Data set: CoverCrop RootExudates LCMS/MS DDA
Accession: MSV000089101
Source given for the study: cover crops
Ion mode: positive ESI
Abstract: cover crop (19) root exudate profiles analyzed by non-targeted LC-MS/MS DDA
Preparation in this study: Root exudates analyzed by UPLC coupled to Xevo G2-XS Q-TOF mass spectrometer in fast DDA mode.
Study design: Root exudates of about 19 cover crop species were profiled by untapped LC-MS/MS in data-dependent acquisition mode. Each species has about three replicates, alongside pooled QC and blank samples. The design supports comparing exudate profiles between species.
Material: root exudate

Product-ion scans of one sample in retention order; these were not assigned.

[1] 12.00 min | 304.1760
**large [> 20 %]** 289.174	288.195	288.013	276.183	275.151	248.154	247.135	234.126	233.137	221.117	220.113	208.119	193.070	95.061

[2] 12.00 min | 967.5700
**small [≤ 20 %]** 942.105	939.536	932.356	922.491	827.470	807.353	763.220	731.066	722.307	593.135	512.818	342.152	140.073
**large [> 20 %]** 967.561

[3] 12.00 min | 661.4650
**large [> 20 %]** 628.936	625.553	604.317	546.375	527.325	505.354	502.178	500.324	429.426	406.222	370.186	369.218	301.078	197.083

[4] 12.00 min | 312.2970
**small [≤ 20 %]** 295.227	272.288	229.251	229.236	229.195	198.129	148.094	132.056	116.106	98.988	91.058	80.952	74.064
**large [> 20 %]** 228.232

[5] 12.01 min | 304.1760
**large [> 20 %]** 290.155	289.185	289.027	277.191	262.151	261.164	260.136	258.143	247.135	233.120	208.109	193.092	179.142	147.078

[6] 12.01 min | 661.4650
**large [> 20 %]** 627.455	601.468	593.012	530.356	525.332	496.271	486.313	433.278	393.061	361.275	348.326	321.176	243.154	210.114

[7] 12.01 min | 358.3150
**large [> 20 %]** 342.243	341.312	319.067	311.184	299.186	285.174	262.171	219.197	176.060	175.063	171.081	164.921	114.094	85.099

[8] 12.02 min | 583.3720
**large [> 20 %]** 541.339	525.404	460.170	422.287	381.329	365.251	348.223	346.409	259.095	223.788	201.127	144.079	127.077	121.104

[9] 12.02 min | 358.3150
**large [> 20 %]** 342.235	341.222	317.178	272.246	261.125	250.169	243.068	201.069	175.133	148.121	116.061	113.095	97.110	95.085

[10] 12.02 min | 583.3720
**large [> 20 %]** 555.363	511.289	460.170	340.247	311.292	306.119	268.969	255.209	253.186	219.990	163.077	156.077	109.100	89.060

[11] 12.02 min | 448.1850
**large [> 20 %]** 409.255	407.270	406.339	388.354	379.256	367.206	367.189	315.024	293.204	254.152	240.150	196.175	142.943	109.065

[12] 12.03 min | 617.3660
**small [≤ 20 %]** 595.383	576.368	521.068	483.313	383.727	379.179	328.277	295.031	233.072	223.215	131.076
**large [> 20 %]** 617.367	142.057	74.099
